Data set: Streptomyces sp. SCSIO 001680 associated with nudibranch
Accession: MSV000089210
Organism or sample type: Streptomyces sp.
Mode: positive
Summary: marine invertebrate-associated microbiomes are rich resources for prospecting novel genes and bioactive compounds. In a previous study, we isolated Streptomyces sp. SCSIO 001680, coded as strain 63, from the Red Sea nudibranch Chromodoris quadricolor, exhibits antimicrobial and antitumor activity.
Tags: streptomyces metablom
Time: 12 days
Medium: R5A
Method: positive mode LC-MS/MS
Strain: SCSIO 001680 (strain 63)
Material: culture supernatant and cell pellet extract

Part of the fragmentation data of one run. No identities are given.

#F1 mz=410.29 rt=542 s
80.14 5.1
94.15 2.4
120.15 2.3
186.14 1.8
190.20 6.0
200.19 7.0
228.17 28.8
229.18 5.3
230.23 42.9
231.23 7.0
232.24 5.9
242.22 3.6
260.19 15.1
270.21 16.7
286.24 4.5
302.23 50.0
303.24 10.1
319.20 1.8
336.22 3.9
361.24 5.9
378.27 24.2
410.29 100.0

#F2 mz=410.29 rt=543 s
80.14 5.2
94.15 2.6
120.15 2.5
186.14 2.0
190.20 6.1
200.19 7.0
228.17 30.7
229.18 5.8
230.23 42.7
231.23 7.0
232.24 5.9
242.22 3.5
260.19 15.1
270.21 17.0
286.24 4.7
287.24 1.7
302.23 50.3
303.24 10.0
336.22 3.9
361.24 5.7
378.27 23.8
410.29 100.0

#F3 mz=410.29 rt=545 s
80.14 5.2
94.15 2.3
120.15 2.4
134.16 1.8
186.14 1.9
190.20 6.2
200.19 6.9
228.17 29.5
229.18 5.3
230.23 42.0
231.23 7.2
232.24 6.1
242.22 3.5
260.19 14.5
270.21 16.9
286.24 4.5
302.23 49.2
303.24 9.4
336.23 3.6
361.24 6.0
378.27 23.1
410.29 100.0

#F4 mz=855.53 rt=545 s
230.23 33.8
302.23 25.3
378.27 17.0
410.29 100.0
853.52 3.1

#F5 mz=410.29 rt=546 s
80.14 5.1
94.15 2.6
120.15 2.2
134.16 1.7
186.14 1.7
190.20 5.9
200.19 6.8
228.17 28.5
229.18 5.2
230.23 43.2
231.23 7.3
232.24 5.8
242.22 3.4
260.19 14.4
270.21 17.1
286.24 4.5
302.23 48.9
303.24 9.6
336.22 3.8
361.24 5.4
378.27 23.5
410.29 100.0

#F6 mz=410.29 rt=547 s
80.14 5.1
94.15 2.7
120.15 2.3
134.16 1.6
186.14 1.6
190.20 6.1
200.19 7.3
228.17 30.1
230.23 43.8
232.24 6.0
242.22 3.6
244.20 1.5
260.19 15.0
270.21 16.3
286.24 4.3
287.24 1.7
302.23 48.0
319.20 1.6
336.22 3.9
361.24 5.7
378.27 22.5
410.29 100.0

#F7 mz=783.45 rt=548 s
99.13 16.6
109.14 27.1
111.16 12.6
123.15 25.5
125.16 14.0
137.12 63.2
139.14 24.3
149.15 19.1
153.11 16.8
179.15 26.9
193.17 11.2
245.19 12.0
263.19 100.0
331.21 35.6
363.23 15.2
407.22 22.9
593.35 14.1
625.37 15.5
657.40 15.6
689.42 13.8
721.45 25.4
783.45 30.5

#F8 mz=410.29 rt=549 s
80.14 5.9
94.15 2.8
120.15 3.0
134.16 1.9
186.14 1.7
190.20 6.8
200.19 7.5
228.17 31.7
230.23 46.9
232.24 6.7
242.22 3.7
244.20 2.0
260.19 15.8
270.21 19.2
286.24 4.4
287.24 1.8
302.23 53.3
319.20 1.6
336.23 3.7
361.24 5.8
378.27 23.6
410.29 100.0

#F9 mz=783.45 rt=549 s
71.15 11.2
99.13 15.4
109.18 23.5
123.15 27.4
125.16 17.6
137.12 66.7
139.14 23.7
149.15 22.2
153.11 17.7
179.16 29.9
245.19 12.0
263.19 100.0
331.21 30.9
363.23 15.4
375.19 11.4
407.21 20.6
593.34 13.1
625.37 17.3
657.40 15.5
689.42 11.2
721.45 27.7
783.45 26.9

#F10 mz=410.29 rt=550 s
80.14 5.2
94.15 2.7
120.15 2.9
134.16 1.8
186.14 1.5
190.20 6.1
200.19 7.8
228.17 31.3
230.23 45.4
232.24 6.4
242.22 3.9
244.20 1.8
260.19 15.2
270.21 18.7
286.24 4.8
287.24 1.9
302.23 53.4
319.20 1.7
336.22 3.7
361.24 5.7
378.27 23.1
410.29 100.0

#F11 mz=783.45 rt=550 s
99.13 14.5
109.14 27.8
123.15 32.2
125.16 15.4
135.14 13.0
137.12 72.3
139.14 28.4
149.15 23.9
151.13 24.4
153.11 16.9
179.16 33.5
245.18 11.7
263.19 100.0
331.21 37.5
333.22 11.7
363.23 15.8
407.22 23.8
625.37 18.5
657.40 17.4
689.42 15.9
721.45 29.1
783.45 31.9

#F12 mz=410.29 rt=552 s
80.14 5.9
94.15 2.8
120.15 2.7
134.16 2.0
186.14 2.2
190.20 6.8
200.19 8.6
228.17 35.4
230.23 48.8
232.24 6.7
242.22 4.0
244.20 2.0
260.19 16.7
270.21 19.6
286.24 5.0
287.24 2.1
302.23 56.2
319.20 2.0
336.22 4.6
361.24 6.2
378.27 24.0
410.29 100.0

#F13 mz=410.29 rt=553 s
80.14 6.2
94.15 2.7
120.15 3.1
134.16 1.8
186.14 2.0
190.20 6.8
200.19 7.9
228.17 34.3
230.23 47.9
232.24 6.2
242.22 3.9
244.20 1.8
260.19 16.2
270.21 18.9
274.24 1.6
286.24 4.8
302.23 52.1
319.20 2.0
336.22 3.9
361.24 6.2
378.27 24.4
410.29 100.0

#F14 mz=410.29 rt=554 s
80.14 6.6
94.15 3.3
120.15 3.2
134.16 2.2
161.13 1.8
186.14 2.3
190.20 7.1
200.19 8.7
228.17 35.1
230.23 51.5
232.24 7.7
242.22 4.6
244.20 2.2
260.19 16.3
270.21 18.9
286.24 5.3
302.23 57.0
319.20 1.9
336.22 4.2
361.24 6.5
378.27 24.6
410.29 100.0

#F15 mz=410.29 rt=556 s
80.14 6.3
94.15 3.1
120.15 2.8
134.16 2.1
161.13 1.9
186.14 2.1
190.20 7.3
200.19 8.6
228.17 34.9
230.23 50.2
232.24 7.5
242.22 4.3
244.20 2.1
260.19 17.6
270.21 18.8
286.24 4.7
302.23 57.6
319.20 1.9
336.22 4.6
361.24 6.8
378.27 23.6
410.29 100.0

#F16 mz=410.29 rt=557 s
80.14 7.6
94.15 3.2
120.15 3.1
134.16 2.4
161.12 1.8
186.14 2.1
190.20 8.2
200.19 9.2
228.17 36.9
230.23 52.3
232.24 7.2
242.22 3.8
244.20 2.1
260.19 17.2
270.21 20.5
286.24 5.0
302.23 57.6
319.20 1.8
336.22 3.8
361.24 6.6
378.27 26.0
410.29 100.0

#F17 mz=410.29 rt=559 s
80.14 6.8
94.15 3.7
120.15 3.1
134.16 1.9
161.13 2.0
186.14 2.7
190.20 8.1
200.19 8.4
228.17 36.5
230.23 49.7
232.24 7.4
242.22 3.9
244.20 1.9
260.19 17.9
270.21 20.6
286.24 5.4
302.23 60.0
319.20 2.3
336.22 4.3
361.24 6.0
378.27 22.0
410.29 100.0

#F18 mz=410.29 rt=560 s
80.14 6.4
92.14 2.1
94.15 3.4
120.15 3.8
146.16 2.0
161.13 2.1
186.14 2.2
190.20 7.4
200.19 9.8
228.17 39.3
230.23 54.5
232.24 7.9
242.22 4.9
260.19 17.2
270.21 20.2
286.24 5.3
302.23 61.8
319.20 2.3
336.23 4.1
361.24 6.3
378.27 25.1
410.29 100.0

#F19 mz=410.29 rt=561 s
80.14 8.0
92.13 2.1
94.15 3.0
120.15 3.5
147.11 2.0
161.13 2.1
186.14 2.5
190.20 7.0
200.19 10.0
228.17 39.3
230.23 54.8
232.24 7.4
242.22 4.8
244.20 2.3
260.19 18.3
270.21 21.7
286.24 5.7
302.23 63.0
336.23 4.4
361.24 6.7
378.27 22.5
410.29 100.0

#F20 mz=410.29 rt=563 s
80.14 5.3
94.15 3.3
95.17 1.2
120.15 2.6
134.16 1.8
145.14 1.4
148.17 1.3
161.13 1.8
186.14 2.2
190.20 6.4
200.19 7.3
228.17 33.3
230.23 48.3
232.24 6.8
260.19 15.1
270.21 17.3
286.24 4.4
302.23 50.9
336.23 3.1
361.24 6.0
378.27 20.4
410.29 100.0

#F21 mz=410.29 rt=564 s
80.14 6.4
94.15 3.1
120.15 2.8
146.16 2.1
161.13 1.8
163.14 1.1
190.20 6.1
200.19 7.7
228.17 34.2
230.23 51.6
232.24 7.1
242.22 3.8
260.19 15.7
270.21 17.5
286.24 5.2
302.23 54.0
336.23 3.0
361.24 5.6
378.27 25.1
410.29 100.0

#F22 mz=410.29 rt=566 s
80.14 6.7
92.14 2.2
94.15 3.8
120.15 3.1
147.12 2.3
161.13 1.9
186.14 2.2
190.20 8.6
200.19 9.1
202.20 2.0
228.17 39.6
230.23 52.7
232.24 10.7
242.22 4.4
260.19 19.8
270.21 22.2
286.24 6.0
302.23 58.8
336.23 4.5
378.27 25.2
410.29 100.0

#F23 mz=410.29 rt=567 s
80.14 8.2
93.13 2.8
120.15 2.8
148.17 2.0
160.17 1.8
163.14 1.8
186.14 2.7
190.20 9.3
228.17 40.8
230.23 54.4
232.24 7.3
260.19 20.5
270.21 22.7
286.24 4.7
302.23 61.7
361.24 6.1
378.27 23.5
410.29 100.0

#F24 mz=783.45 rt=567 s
99.13 15.3
109.14 28.5
123.15 22.3
125.16 15.0
133.17 11.0
137.12 72.4
139.14 18.1
149.15 23.0
153.11 15.6
179.15 33.3
193.17 10.8
263.19 100.0
331.21 41.6
333.22 9.7
363.23 19.1
407.22 21.5
593.35 11.8
625.37 16.7
657.40 13.9
689.42 13.7
721.45 26.1
783.45 32.4

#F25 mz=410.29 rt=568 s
80.14 6.5
94.15 5.3
186.14 2.9
228.17 40.2
230.23 57.8
232.24 7.3
260.19 21.1
270.21 23.6
302.23 62.2
336.22 4.5
361.24 7.0
378.27 24.1
410.29 100.0

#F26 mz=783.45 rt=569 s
99.13 14.9
109.18 26.0
123.15 22.4
125.16 14.5
137.12 62.9
139.14 22.6
149.15 22.5
153.11 18.4
179.16 23.6
247.16 9.6
263.19 100.0
331.21 33.1
333.22 10.0
363.23 15.1
375.19 12.5
407.22 17.2
593.35 11.7
625.37 15.1
657.40 11.7
689.42 15.6
721.45 26.7
783.45 29.6

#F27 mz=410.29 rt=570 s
80.14 8.3
94.15 4.3
120.15 2.3
228.17 32.1
230.23 53.3
232.24 6.4
260.19 14.3
270.21 16.9
302.23 53.4
336.23 4.1
378.27 24.4
410.29 100.0

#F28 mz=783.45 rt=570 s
71.15 9.0
99.13 12.8
109.14 24.7
123.15 25.4
125.16 13.1
137.12 59.4
139.14 22.9
149.15 19.7
153.11 15.3
179.16 25.7
191.15 10.9
245.19 10.9
263.19 100.0
331.21 30.9
363.23 14.2
407.22 16.7
593.35 12.5
625.37 15.2
657.39 14.7
689.42 13.4
721.45 23.4
783.45 24.7

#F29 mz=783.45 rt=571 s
99.13 14.4
109.14 25.4
123.15 23.9
125.16 14.6
137.12 65.9
139.14 21.7
149.15 21.3
153.11 18.4
179.16 28.1
193.17 12.1
245.19 12.2
263.19 100.0
331.21 39.6
333.22 11.8
363.23 18.4
375.19 12.3
407.22 20.8
625.37 16.4
657.40 15.8
689.42 13.8
721.45 26.2
783.45 24.9

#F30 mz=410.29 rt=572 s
80.14 6.4
120.15 5.5
228.17 39.7
230.23 52.7
232.24 6.1
260.19 17.7
302.23 55.8
378.27 24.5
410.29 100.0

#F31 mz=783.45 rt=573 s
99.13 12.4
109.14 26.0
123.15 24.4
125.16 13.8
135.15 10.5
137.12 57.3
139.14 22.6
149.15 18.0
153.11 16.1
179.16 24.0
191.15 9.4
247.17 9.6
263.19 100.0
331.21 35.2
363.23 16.1
407.22 22.1
593.35 13.2
625.37 15.3
657.40 14.9
689.43 13.9
721.45 22.0
783.45 24.3

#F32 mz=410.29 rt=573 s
80.14 4.4
190.20 8.3
228.17 34.8
230.23 49.6
260.19 13.7
270.21 18.5
302.23 53.5
378.27 19.7
410.29 100.0

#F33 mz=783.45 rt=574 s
99.13 14.6
109.14 23.6
123.15 22.0
125.16 13.5
135.14 10.8
137.12 63.1
139.14 19.7
149.15 19.8
151.13 14.9
153.11 18.5
179.16 25.8
245.19 10.6
263.19 100.0
331.21 38.6
363.23 17.5
407.22 20.4
593.35 12.8
625.37 16.8
657.40 12.9
689.42 12.9
721.45 24.9
783.45 23.9

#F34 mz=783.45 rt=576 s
99.13 13.2
109.14 23.1
123.15 25.2
125.16 13.7
137.12 64.4
139.14 21.5
149.15 21.1
151.13 16.4
153.11 15.1
179.16 26.4
247.16 11.3
263.19 100.0
331.21 35.9
363.23 18.4
375.19 10.7
407.22 23.1
593.35 13.9
625.37 16.7
657.40 14.2
689.43 13.2
721.45 21.5
783.45 27.1

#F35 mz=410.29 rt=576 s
80.14 5.3
228.17 33.0
230.23 47.8
270.21 19.4
302.23 48.9
378.27 23.6
410.29 100.0

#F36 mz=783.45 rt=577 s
99.13 14.8
109.14 25.3
123.15 26.3
125.16 13.6
135.14 10.9
137.12 65.0
139.14 22.0
149.15 19.3
151.13 15.8
153.11 15.7
179.15 29.0
247.16 12.2
263.19 100.0
331.21 38.7
363.23 16.9
407.22 21.5
593.35 15.2
625.37 15.6
657.40 15.1
689.42 13.4
721.45 23.4
783.45 27.4

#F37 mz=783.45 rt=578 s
99.13 14.2
107.16 10.6
109.14 24.4
123.15 24.2
125.16 12.0
137.12 62.4
139.14 19.0
149.15 20.0
151.13 15.1
153.11 16.1
179.15 25.9
247.16 10.3
263.19 100.0
331.21 36.0
363.23 16.6
407.22 23.1
593.35 14.4
625.37 15.7
657.40 15.9
689.42 12.4
721.45 24.3
783.45 23.6

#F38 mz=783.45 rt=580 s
99.13 15.7
109.14 25.0
123.15 26.3
125.16 14.6
135.14 11.6
137.12 69.0
139.14 23.8
149.15 21.4
151.13 17.4
153.11 17.2
179.16 27.6
247.17 12.0
263.19 100.0
331.21 37.6
363.23 16.9
407.22 24.0
593.35 13.4
625.37 17.1
657.40 14.8
689.42 12.5
721.45 23.0
783.45 22.6

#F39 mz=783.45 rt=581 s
99.13 16.4
107.16 12.2
109.14 25.5
123.15 27.4
125.16 14.5
137.12 68.7
139.14 25.0
149.15 19.0
151.13 17.3
153.11 20.1
179.16 28.1
263.19 100.0
319.21 12.0
331.21 39.8
363.23 17.2
407.22 23.5
593.35 14.7
625.37 16.4
657.40 14.4
689.42 11.7
721.45 20.7
783.45 22.5

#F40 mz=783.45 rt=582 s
99.13 15.9
107.16 11.8
109.14 26.0
123.15 24.6
125.16 14.7
137.12 68.7
139.14 23.4
149.15 20.4
151.13 16.7
153.11 17.1
179.15 27.4
245.19 11.5
263.19 100.0
331.21 38.1
363.23 18.9
407.22 25.8
593.35 13.8
625.37 17.8
657.40 15.1
689.42 12.6
721.45 22.7
783.45 23.6

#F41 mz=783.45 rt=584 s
99.13 14.5
109.14 24.0
123.15 27.9
125.16 14.3
137.12 65.1
139.14 22.6
149.15 19.9
151.13 15.8
153.11 17.1
179.15 26.2
245.19 11.3
263.19 100.0
331.21 36.9
363.23 17.0
375.19 12.2
407.22 25.4
593.35 14.5
625.37 17.6
657.40 15.0
689.42 12.0
721.45 21.7
783.45 22.0

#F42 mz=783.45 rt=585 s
99.13 14.8
109.14 25.0
123.15 25.7
125.16 13.2
135.14 11.6
137.12 66.7
139.14 23.6
149.15 21.3
151.13 15.6
153.11 17.5
179.16 30.2
247.16 11.7
263.19 100.0
319.21 11.8
331.21 38.1
363.23 17.5
407.22 23.1
593.35 12.7
625.37 15.3
657.40 14.3
721.45 19.5
783.45 19.9

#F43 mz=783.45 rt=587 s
99.13 13.8
109.18 21.9
123.15 25.1
125.16 16.1
137.12 67.9
139.14 23.4
149.15 18.0
151.13 14.1
153.11 17.8
179.16 27.4
247.17 12.6
263.19 100.0
331.21 39.4
363.23 15.7
375.19 12.0
407.22 23.0
593.35 15.1
625.37 15.9
657.40 14.4
689.43 13.1
721.45 25.1
783.45 27.5

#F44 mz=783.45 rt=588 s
99.13 17.8
109.14 25.2
123.15 27.2
125.16 11.8
135.14 12.1
137.12 71.8
139.14 18.1
149.15 22.5
153.11 18.6
175.16 11.0
179.15 23.5
245.19 11.6
263.19 100.0
331.21 37.0
363.23 15.9
407.22 20.7
593.35 12.3
625.37 15.5
657.40 12.3
689.43 11.3
721.45 28.0
783.45 29.7

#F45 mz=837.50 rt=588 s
71.15 3.3
123.15 3.5
137.12 9.0
179.15 5.3
203.18 2.2
263.19 36.8
331.21 11.1
351.23 2.5
774.49 24.6
779.45 26.4
837.49 100.0

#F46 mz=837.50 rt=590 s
71.15 2.2
109.18 2.5
137.12 6.2
179.15 3.0
263.19 28.1
774.50 15.8
779.45 17.8
837.49 100.0

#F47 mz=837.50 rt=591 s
137.12 9.5
179.15 4.6
263.19 31.1
774.49 20.4
779.45 23.6
837.49 100.0

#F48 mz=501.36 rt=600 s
83.15 5.7
84.14 29.1
101.15 11.2
107.16 3.3
130.12 100.0
147.14 22.5
167.19 4.1
282.20 4.5
299.22 19.2
313.23 30.2
501.36 14.3

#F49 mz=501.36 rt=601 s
83.15 7.8
84.14 30.7
101.15 8.7
130.12 100.0
135.18 6.1
147.14 22.5
170.20 4.8
282.19 4.4
299.22 25.5
313.23 24.3
317.23 13.3
501.36 11.2

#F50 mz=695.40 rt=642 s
93.16 5.8
107.16 10.9
109.18 12.3
123.15 21.9
127.18 14.3
139.14 8.6
149.16 39.4
155.16 9.0
163.17 8.2
179.16 8.7
193.17 9.7
201.17 9.6
219.17 5.0
265.21 13.5
303.22 23.1
389.28 100.0
615.39 12.2
633.40 19.2
695.40 7.8

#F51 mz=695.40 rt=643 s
95.17 6.9
107.16 7.5
111.16 12.7
123.15 24.8
125.16 8.4
127.18 21.1
133.17 6.9
139.14 6.4
149.15 38.9
155.16 10.2
159.17 7.0
163.17 8.6
175.16 7.5
179.16 10.4
195.15 9.0
201.17 10.0
265.21 11.7
285.21 13.7
303.22 28.0
389.28 100.0
615.39 11.4
633.40 17.2

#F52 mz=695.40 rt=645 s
93.16 5.8
107.16 9.6
111.16 13.5
123.15 24.0
125.16 6.6
127.18 17.6
139.14 5.3
149.15 39.2
151.17 4.9
155.16 7.2
159.17 7.5
163.17 8.8
175.16 7.6
179.16 9.9
201.17 11.9
219.18 4.7
265.21 13.0
303.22 25.2
389.28 100.0
615.39 8.8
633.40 15.8
695.40 6.1

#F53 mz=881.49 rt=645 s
691.40 3.1
819.48 100.0
837.49 23.7
863.47 3.9
881.48 64.4

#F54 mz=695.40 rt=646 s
93.16 7.0
107.16 8.9
109.18 10.9
123.15 24.7
125.16 6.3
127.18 15.6
149.15 35.5
155.16 9.1
159.17 6.7
163.17 7.0
175.16 6.2
179.16 9.8
193.17 6.8
201.17 11.1
219.18 5.1
265.21 12.8
285.21 12.1
303.22 30.0
389.28 100.0
615.39 9.6
633.40 14.3
695.40 6.7

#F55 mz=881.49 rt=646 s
691.40 3.0
819.48 100.0
837.49 23.2
863.47 3.7
881.48 60.4

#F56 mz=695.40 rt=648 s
93.16 3.7
107.16 5.0
109.18 8.4
123.15 18.8
127.18 12.2
139.14 5.3
149.16 24.7
155.16 7.6
175.16 6.0
179.16 8.3
201.17 6.0
265.21 10.5
303.22 21.1
389.28 100.0
633.40 14.1

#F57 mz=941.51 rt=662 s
751.42 3.7
861.50 5.1
879.50 71.7
897.52 27.8
923.49 11.3
941.50 100.0

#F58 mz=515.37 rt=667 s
83.15 4.2
84.14 31.0
95.17 2.4
101.15 9.9
130.12 100.0
147.14 21.4
163.20 4.7
198.23 6.4
299.22 5.0
310.22 6.9
313.23 2.5
327.25 33.4
345.26 16.0
515.37 16.1

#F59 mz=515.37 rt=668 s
83.15 5.6
84.14 26.8
101.15 10.2
107.16 2.9
130.12 100.0
147.14 22.7
163.20 4.0
198.23 7.8
310.22 8.2
327.25 41.5
345.25 18.1
515.37 12.6

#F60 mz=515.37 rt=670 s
83.15 6.2
84.13 25.0
101.15 10.3
130.12 100.0
147.14 21.5
163.20 3.8
198.23 6.2
299.22 8.6
310.22 7.1
327.25 33.6
345.25 14.1
515.37 12.3

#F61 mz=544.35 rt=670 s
81.16 4.3
105.15 6.0
119.16 5.7
131.15 4.7
156.14 26.7
173.13 16.1
182.14 14.8
196.16 30.2
208.15 7.1
212.15 64.1
226.16 18.8
312.18 43.1
462.27 17.2
508.32 22.1
526.33 100.0
544.34 41.8

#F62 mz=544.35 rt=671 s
91.14 5.5
105.15 9.4
131.15 6.2
156.14 37.6
168.13 11.4
172.13 20.4
182.14 14.0
194.14 10.7
196.16 41.8
208.15 14.6
212.15 82.0
226.16 21.4
240.17 5.6
312.18 59.4
462.27 14.4
508.33 23.6
526.33 100.0
544.34 56.2

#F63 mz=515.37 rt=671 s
83.15 5.4
84.14 27.7
101.15 11.8
130.12 100.0
147.14 23.9
299.22 24.0
327.25 28.3
515.37 19.3
